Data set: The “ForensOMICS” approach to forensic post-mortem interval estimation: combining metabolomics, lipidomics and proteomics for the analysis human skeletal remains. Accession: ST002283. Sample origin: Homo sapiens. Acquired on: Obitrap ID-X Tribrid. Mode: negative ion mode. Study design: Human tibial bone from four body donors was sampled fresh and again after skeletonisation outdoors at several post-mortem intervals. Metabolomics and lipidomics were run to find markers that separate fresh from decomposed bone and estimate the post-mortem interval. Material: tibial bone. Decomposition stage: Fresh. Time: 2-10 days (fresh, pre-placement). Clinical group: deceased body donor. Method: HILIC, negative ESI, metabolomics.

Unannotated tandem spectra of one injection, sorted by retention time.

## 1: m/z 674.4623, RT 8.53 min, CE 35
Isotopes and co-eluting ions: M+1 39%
#mass	relative abundance
207.259	5
257.152	4
261.131	17
365.881	4
401.048	4
431.420	5
453.382	5
558.409	100
674.462	49

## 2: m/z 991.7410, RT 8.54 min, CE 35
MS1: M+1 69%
#mass	relative abundance
103.048	12
103.138	11
112.985	44
123.909	19
201.795	22
207.095	19
279.231	53
281.247	100
283.262	76
291.196	25
293.211	62
459.409	22
561.853	25

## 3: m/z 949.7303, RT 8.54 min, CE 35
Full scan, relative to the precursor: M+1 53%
#mass	relative abundance
107.905	54
114.955	59
193.844	76
208.896	88
441.221	86
469.453	93
724.764	100

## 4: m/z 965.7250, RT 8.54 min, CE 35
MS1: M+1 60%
#mass	relative abundance
109.847	30
123.055	29
253.216	96
255.232	89
279.232	88
281.247	100
413.841	44
522.921	48
623.148	54
636.047	46
769.621	59

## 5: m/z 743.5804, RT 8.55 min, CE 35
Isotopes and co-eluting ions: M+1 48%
#mass	relative abundance
90.030	9
109.881	12
138.180	15
215.950	20
224.158	18
240.002	17
303.928	19
376.139	18
482.165	20
497.473	21
565.285	31
575.365	25
697.382	100

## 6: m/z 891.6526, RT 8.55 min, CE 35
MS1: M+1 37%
#mass	relative abundance
123.878	65
125.908	66
176.145	81
177.195	89
532.668	87
639.891	100
709.673	97

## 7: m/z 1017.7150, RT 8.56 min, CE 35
#mass	relative abundance
112.985	100
123.888	65
125.918	53
150.933	50
152.991	56
157.968	65
184.932	52
189.175	67
198.126	55
250.864	66
904.591	88
936.673	82

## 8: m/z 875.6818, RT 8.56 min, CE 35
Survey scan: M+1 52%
#mass	relative abundance
168.042	12
171.966	3
177.910	3
279.930	4
423.076	4
563.504	4
606.336	4
648.498	4
658.379	4
711.699	5
789.433	4
815.661	100
829.094	4

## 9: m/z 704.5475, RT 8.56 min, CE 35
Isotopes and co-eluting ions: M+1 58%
#mass	relative abundance
131.088	11
139.007	100
203.850	10
266.264	11
268.316	10
337.087	10
406.972	12
412.499	12
509.192	12
554.590	11
599.886	13

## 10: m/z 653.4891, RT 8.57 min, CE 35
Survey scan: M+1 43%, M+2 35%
#mass	relative abundance
175.807	32
259.049	33
351.337	40
414.888	37
607.578	100

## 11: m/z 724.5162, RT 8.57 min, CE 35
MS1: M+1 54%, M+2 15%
#mass	relative abundance
84.034	3
100.934	77
115.921	39
158.976	100
168.134	3
183.016	3
231.759	3
232.839	3
251.045	3
301.162	3
346.262	3
377.182	3
456.746	3
542.629	3

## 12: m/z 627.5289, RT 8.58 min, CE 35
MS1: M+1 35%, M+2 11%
#mass	relative abundance
155.027	93
156.036	94
356.690	84
447.756	100
562.563	87
565.442	80

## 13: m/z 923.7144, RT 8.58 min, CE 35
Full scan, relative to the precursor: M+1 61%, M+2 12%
#mass	relative abundance
110.850	36
110.889	35
112.985	100
117.867	35
206.928	53
225.945	52
240.131	50
273.013	60
279.151	57
341.217	57
405.743	65
464.494	56
483.989	58
777.764	62
877.709	70

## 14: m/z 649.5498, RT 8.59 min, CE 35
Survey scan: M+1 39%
#mass	relative abundance
84.008	100
106.116	37
118.974	30
188.962	32
295.105	29
354.008	30
564.531	89
613.390	36

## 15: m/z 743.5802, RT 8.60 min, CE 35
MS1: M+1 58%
#mass	relative abundance
98.008	13
107.993	14
118.069	13
120.994	18
123.867	25
128.041	13
134.112	14
155.977	16
200.031	18
240.197	17
425.665	19
450.536	20
526.233	21
565.285	24
578.723	26
697.383	100

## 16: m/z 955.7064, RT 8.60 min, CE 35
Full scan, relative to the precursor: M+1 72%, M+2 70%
#mass	relative abundance
97.905	23
99.118	23
125.097	29
157.845	41
170.825	38
276.212	50
330.183	45
603.868	51
911.649	100

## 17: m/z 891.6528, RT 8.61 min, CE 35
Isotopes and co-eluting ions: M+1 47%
#mass	relative abundance
158.169	45
185.893	54
281.248	100
371.983	57
461.312	60
573.193	61
833.895	63

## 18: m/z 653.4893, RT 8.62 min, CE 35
#mass	relative abundance
102.888	85
314.115	93
384.831	100
481.372	97
645.507	90

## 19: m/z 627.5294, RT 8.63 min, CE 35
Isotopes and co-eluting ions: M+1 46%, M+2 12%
#mass	relative abundance
115.132	75
183.914	85
565.086	100
588.869	79

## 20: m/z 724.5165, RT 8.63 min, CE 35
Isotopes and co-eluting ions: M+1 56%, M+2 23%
#mass	relative abundance
100.934	100
115.921	42
133.997	11
158.976	96
194.981	13
351.879	13

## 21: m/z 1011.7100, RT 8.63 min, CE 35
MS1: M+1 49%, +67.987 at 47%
#mass	relative abundance
112.985	57
124.838	69
135.964	62
179.813	76
246.240	98
330.318	98
395.908	90
529.219	100

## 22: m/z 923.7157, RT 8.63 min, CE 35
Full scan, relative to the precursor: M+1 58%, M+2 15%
#mass	relative abundance
105.120	42
112.946	57
123.899	70
501.674	88
745.608	100

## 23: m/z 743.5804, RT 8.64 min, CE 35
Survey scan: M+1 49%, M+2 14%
#mass	relative abundance
92.918	11
102.907	13
105.033	14
108.120	12
143.174	19
150.904	20
207.854	19
249.743	23
256.261	21
257.237	19
338.109	19
376.124	21
428.389	21
479.575	26
568.594	21
639.380	22
697.380	100

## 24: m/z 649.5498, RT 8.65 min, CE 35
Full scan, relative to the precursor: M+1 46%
#mass	relative abundance
92.033	100
108.002	83
123.841	84
143.945	84
246.197	86
371.811	78
402.812	81

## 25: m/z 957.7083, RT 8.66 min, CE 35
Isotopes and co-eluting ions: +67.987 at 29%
#mass	relative abundance
98.867	35
103.121	38
106.087	46
107.001	34
170.054	55
189.183	58
488.880	61
694.273	72
821.583	71
911.651	100

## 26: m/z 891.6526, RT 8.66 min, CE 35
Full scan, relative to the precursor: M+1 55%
#mass	relative abundance
94.114	24
94.969	25
112.985	39
140.167	39
195.023	47
281.247	100
313.330	53
614.759	52
713.577	56
836.946	62

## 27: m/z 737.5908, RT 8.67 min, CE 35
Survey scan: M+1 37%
#mass	relative abundance
93.094	34
97.065	80
120.054	43
140.987	52
216.960	70
283.261	74
290.926	85
299.184	78
304.227	71
410.010	76
499.363	97
530.062	77
531.946	85
596.266	86
737.588	100

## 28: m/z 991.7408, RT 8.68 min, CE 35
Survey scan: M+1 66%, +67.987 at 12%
#mass	relative abundance
110.151	10
112.985	15
155.107	14
158.975	14
209.117	15
279.231	57
281.247	100
283.262	32
530.507	18
575.691	15
594.960	18
801.868	15
843.431	16

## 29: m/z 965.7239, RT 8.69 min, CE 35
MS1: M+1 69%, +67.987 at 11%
#mass	relative abundance
119.138	27
125.024	32
155.106	43
214.264	47
255.231	100
279.231	51
281.247	53
393.150	42
795.562	68
816.499	52
891.943	48

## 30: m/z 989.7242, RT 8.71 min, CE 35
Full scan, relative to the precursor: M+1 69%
#mass	relative abundance
130.141	13
277.867	22
279.231	43
281.247	100
832.914	20
907.698	25
943.785	42
961.931	24

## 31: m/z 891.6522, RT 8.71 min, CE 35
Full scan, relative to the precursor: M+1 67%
#mass	relative abundance
128.893	25
143.057	32
151.815	29
157.989	29
168.212	31
225.054	30
281.247	100
319.862	34
406.970	47
453.451	41
500.309	33

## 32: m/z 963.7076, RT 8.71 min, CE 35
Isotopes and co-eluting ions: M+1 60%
#mass	relative abundance
111.970	25
112.859	23
123.904	31
201.216	39
214.994	35
222.853	35
253.216	54
255.232	100
279.233	60
281.247	94
339.702	40
346.861	34
485.924	44
737.773	41

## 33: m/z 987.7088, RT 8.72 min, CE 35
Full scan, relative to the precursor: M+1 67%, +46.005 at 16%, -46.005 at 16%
#mass	relative abundance
159.142	13
237.148	18
240.234	11
279.231	79
281.247	100
291.873	11
315.112	17
317.757	11
332.690	11
341.309	11
442.840	13
531.385	14
699.850	13
837.663	15
865.657	32
909.737	13
923.693	29
941.783	51

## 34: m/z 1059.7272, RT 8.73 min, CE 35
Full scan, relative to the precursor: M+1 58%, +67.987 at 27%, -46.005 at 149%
#mass	relative abundance
112.985	99
119.091	42
161.141	67
182.788	63
220.877	58
272.164	62
325.366	100
330.141	68
347.385	68
796.474	80

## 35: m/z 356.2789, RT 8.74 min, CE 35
#mass	relative abundance
67.051	70
86.915	72
115.011	79
227.764	87
227.777	77
356.280	100

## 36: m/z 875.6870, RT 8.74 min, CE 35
#mass	relative abundance
112.844	12
156.183	17
271.826	19
371.290	18
533.189	19
548.844	20
568.695	19
782.313	21
815.661	100

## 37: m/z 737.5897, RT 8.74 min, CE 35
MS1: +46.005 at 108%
#mass	relative abundance
86.980	44
120.924	60
146.052	94
195.001	87
282.036	100
345.336	96
457.884	97

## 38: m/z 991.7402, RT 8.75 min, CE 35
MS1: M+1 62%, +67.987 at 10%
#mass	relative abundance
133.833	16
277.116	22
279.231	83
281.247	100
283.263	23
454.895	23
472.554	29
936.142	25

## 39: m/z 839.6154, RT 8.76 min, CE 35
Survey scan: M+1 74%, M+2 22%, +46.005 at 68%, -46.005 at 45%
#mass	relative abundance
100.136	42
128.942	47
160.980	57
196.230	67
242.765	69
255.231	100
468.714	82
469.873	75
688.615	74
701.269	77
774.896	84

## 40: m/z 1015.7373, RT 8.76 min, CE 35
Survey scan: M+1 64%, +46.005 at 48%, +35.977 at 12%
#mass	relative abundance
102.030	30
112.985	100
132.924	34
148.120	34
156.968	35
195.214	48
208.021	45
228.065	44
378.100	55
442.346	45
447.086	54
845.336	64

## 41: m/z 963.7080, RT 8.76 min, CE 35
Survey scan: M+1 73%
#mass	relative abundance
114.842	15
124.009	17
132.955	24
133.843	20
189.961	23
193.225	21
253.216	28
255.231	100
279.232	83
281.247	81
497.554	25
795.558	38
833.687	33
866.007	26
899.694	39

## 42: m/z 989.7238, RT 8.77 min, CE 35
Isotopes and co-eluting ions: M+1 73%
#mass	relative abundance
108.103	11
121.834	12
123.915	12
148.987	13
208.815	17
279.231	53
281.247	100
316.884	17
330.980	16
514.885	23
642.941	17
857.623	21
925.698	23
943.781	43

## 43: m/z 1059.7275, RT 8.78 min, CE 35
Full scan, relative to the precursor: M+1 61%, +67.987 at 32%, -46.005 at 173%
#mass	relative abundance
110.190	3
110.731	4
112.985	7
116.688	4
124.771	4
127.128	4
154.720	4
173.405	100
186.483	5
245.062	5
257.695	6

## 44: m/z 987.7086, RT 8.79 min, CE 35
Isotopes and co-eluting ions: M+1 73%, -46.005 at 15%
#mass	relative abundance
107.930	11
108.879	11
141.997	14
142.031	16
150.862	12
153.117	13
180.047	15
198.925	16
232.067	17
279.230	37
281.247	97
357.058	16
363.699	17
545.735	17
556.710	21
837.664	21
923.694	25
941.784	100

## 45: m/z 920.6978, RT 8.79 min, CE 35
#mass	relative abundance
100.933	13
123.937	6
158.975	5
162.132	5
252.848	6
255.231	7
278.218	7
293.322	6
295.906	7
417.477	6
506.959	7
737.325	7
741.605	23
742.607	100
756.078	7
756.159	9
794.558	13
874.702	35

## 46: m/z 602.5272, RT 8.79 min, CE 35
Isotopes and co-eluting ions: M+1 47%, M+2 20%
#mass	relative abundance
97.006	89
142.079	86
422.309	96
534.972	100

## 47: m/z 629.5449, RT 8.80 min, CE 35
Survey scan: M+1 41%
#mass	relative abundance
80.968	80
123.933	83
447.495	94
473.073	100

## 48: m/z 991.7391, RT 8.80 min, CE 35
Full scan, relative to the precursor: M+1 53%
#mass	relative abundance
123.976	33
131.850	44
151.860	38
183.100	45
279.231	100
281.247	75
487.294	60
575.529	58
776.125	61
805.811	65
910.464	64
938.914	59

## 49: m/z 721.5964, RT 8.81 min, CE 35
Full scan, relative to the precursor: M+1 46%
#mass	relative abundance
82.058	19
97.066	63
116.039	17
123.971	19
131.907	15
163.912	17
175.968	18
258.140	20
440.031	19
457.352	40
640.334	21
721.602	100

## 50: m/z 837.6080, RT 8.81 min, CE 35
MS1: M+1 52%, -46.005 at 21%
#mass	relative abundance
121.053	33
123.919	47
163.155	45
206.802	53
208.831	57
231.236	55
255.231	100
372.943	67
394.041	70
424.457	57
688.857	57
696.808	62
793.633	77

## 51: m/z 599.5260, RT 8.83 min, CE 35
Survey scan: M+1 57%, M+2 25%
#mass	relative abundance
90.018	15
99.138	18
124.074	20
159.817	17
340.270	19
412.325	20
463.272	100
553.323	58

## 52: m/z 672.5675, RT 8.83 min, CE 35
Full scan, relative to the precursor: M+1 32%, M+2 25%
#mass	relative abundance
91.028	58
197.011	56
221.273	60
229.109	51
235.047	53
277.063	67
494.311	68
626.408	77
672.567	100

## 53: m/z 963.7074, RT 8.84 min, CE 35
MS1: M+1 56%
#mass	relative abundance
97.122	11
113.965	16
132.989	16
225.900	19
255.231	70
266.758	19
281.247	100
378.845	21
494.528	30
647.296	23
765.939	21
795.560	44
895.573	22
899.702	22

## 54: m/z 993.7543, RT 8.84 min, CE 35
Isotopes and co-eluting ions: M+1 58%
#mass	relative abundance
108.991	33
112.985	53
154.133	47
185.209	48
215.122	51
281.247	100
295.227	59
344.991	62
366.851	54
471.405	59
590.624	60
922.123	59

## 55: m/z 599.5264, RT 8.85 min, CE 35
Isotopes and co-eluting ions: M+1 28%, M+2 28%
#mass	relative abundance
220.213	91
328.369	89
358.827	87
473.962	100
544.995	100

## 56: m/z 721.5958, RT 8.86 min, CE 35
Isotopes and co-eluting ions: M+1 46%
#mass	relative abundance
97.066	73
123.934	26
159.066	27
160.082	23
202.891	20
457.354	56
481.200	23
587.982	22
675.569	27
721.602	100

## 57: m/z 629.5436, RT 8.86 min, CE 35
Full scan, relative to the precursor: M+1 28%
#mass	relative abundance
131.158	100
147.019	92
278.976	99
542.107	98

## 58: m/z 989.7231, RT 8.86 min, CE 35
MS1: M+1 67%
#mass	relative abundance
138.968	15
178.832	15
279.232	43
281.247	100
305.173	22
317.051	18
493.034	17
626.200	19
832.733	19
867.671	21
904.530	17
925.709	23

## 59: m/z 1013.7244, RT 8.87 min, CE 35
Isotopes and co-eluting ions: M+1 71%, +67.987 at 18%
#mass	relative abundance
101.024	2
390.371	4
646.611	6
790.653	3
808.662	5
970.715	100

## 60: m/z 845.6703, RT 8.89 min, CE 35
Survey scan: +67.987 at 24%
#mass	relative abundance
110.999	7
168.042	22
295.241	10
347.718	11
439.414	11
547.498	10
606.191	11
660.823	12
786.653	100
800.660	69

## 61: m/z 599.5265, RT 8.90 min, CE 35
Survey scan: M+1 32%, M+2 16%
#mass	relative abundance
106.121	27
131.852	21
373.848	19
463.272	100
469.374	21
537.289	22
553.321	69

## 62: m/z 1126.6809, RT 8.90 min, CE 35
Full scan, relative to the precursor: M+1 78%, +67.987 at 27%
#mass	relative abundance
112.985	37
136.103	35
199.970	38
253.276	50
381.276	47
422.702	43
470.221	40
552.005	39
831.405	44
888.280	41
889.869	42
944.694	100
971.924	43

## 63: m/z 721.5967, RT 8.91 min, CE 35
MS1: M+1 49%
#mass	relative abundance
97.066	51
106.961	35
127.089	36
277.264	46
350.820	41
390.183	45
395.429	49
413.978	40
491.819	37
545.345	40
629.529	39
721.601	100

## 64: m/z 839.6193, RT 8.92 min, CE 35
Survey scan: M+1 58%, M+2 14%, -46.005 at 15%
#mass	relative abundance
97.891	35
109.135	46
123.865	52
158.067	56
200.052	60
208.904	69
212.829	70
281.246	76
347.920	67
413.210	98
473.470	77
653.668	67
703.564	100

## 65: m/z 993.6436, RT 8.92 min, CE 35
#mass	relative abundance
111.010	11
111.055	12
112.985	75
138.854	14
153.994	12
158.163	13
215.062	15
797.650	100
947.707	55

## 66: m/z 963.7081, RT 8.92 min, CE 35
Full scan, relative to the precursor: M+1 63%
#mass	relative abundance
123.961	16
130.067	14
223.212	27
255.231	100
279.231	43
281.247	72
743.627	31
777.554	27
795.566	47
805.205	24

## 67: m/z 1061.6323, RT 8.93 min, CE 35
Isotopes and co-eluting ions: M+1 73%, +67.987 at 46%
#mass	relative abundance
112.985	100
128.078	17
142.816	16
171.191	17
180.972	31
248.959	34
329.752	19
330.943	25
372.363	20
440.783	20
467.426	20
543.176	23
643.092	20
684.027	20
693.538	21
708.061	21
829.161	22
1018.011	23

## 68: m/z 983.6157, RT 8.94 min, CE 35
#mass	relative abundance
99.875	12
102.956	48
104.119	10
137.945	15
142.115	15
166.146	15
183.147	16
255.231	36
281.248	26
323.931	20
382.670	19
422.179	20
428.391	22
477.381	19
519.956	17
568.929	18
792.012	21
797.649	100

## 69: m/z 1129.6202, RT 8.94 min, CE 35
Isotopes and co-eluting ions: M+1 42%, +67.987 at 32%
#mass	relative abundance
112.985	100
115.996	25
123.879	28
158.973	32
161.136	33
180.972	51
248.960	47
323.162	39
359.425	45
455.866	40
491.913	41
534.574	50
564.962	40
603.126	48

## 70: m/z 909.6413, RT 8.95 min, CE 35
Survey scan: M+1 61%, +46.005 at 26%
#mass	relative abundance
96.959	100
96.969	27
105.946	17
123.924	19
139.830	23
170.036	22
180.816	25
226.173	25
239.849	24
324.091	27
342.307	24
363.822	26
365.243	26
438.022	26
491.598	30
656.015	28
832.262	28
909.638	90

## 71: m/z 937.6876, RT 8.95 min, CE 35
#mass	relative abundance
106.118	21
108.946	21
116.064	26
133.067	26
223.175	33
634.066	43
636.749	37
648.911	39
761.418	75
893.627	100

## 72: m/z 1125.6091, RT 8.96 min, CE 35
#mass	relative abundance
112.030	60
117.151	75
119.987	74
124.013	86
192.909	85
195.846	71
200.001	80
227.865	96
229.741	93
299.319	79
304.789	81
380.410	81
487.110	80
496.450	84
550.919	86
579.775	100
620.603	90
901.210	91

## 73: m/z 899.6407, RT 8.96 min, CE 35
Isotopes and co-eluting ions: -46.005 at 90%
#mass	relative abundance
112.985	100
123.973	41
130.022	44
132.852	42
196.055	60
309.205	48
633.834	54
763.348	67
777.192	60
882.043	67

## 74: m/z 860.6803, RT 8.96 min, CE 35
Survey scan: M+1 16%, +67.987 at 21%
#mass	relative abundance
168.042	12
169.045	2
798.655	7
799.657	11
800.660	100
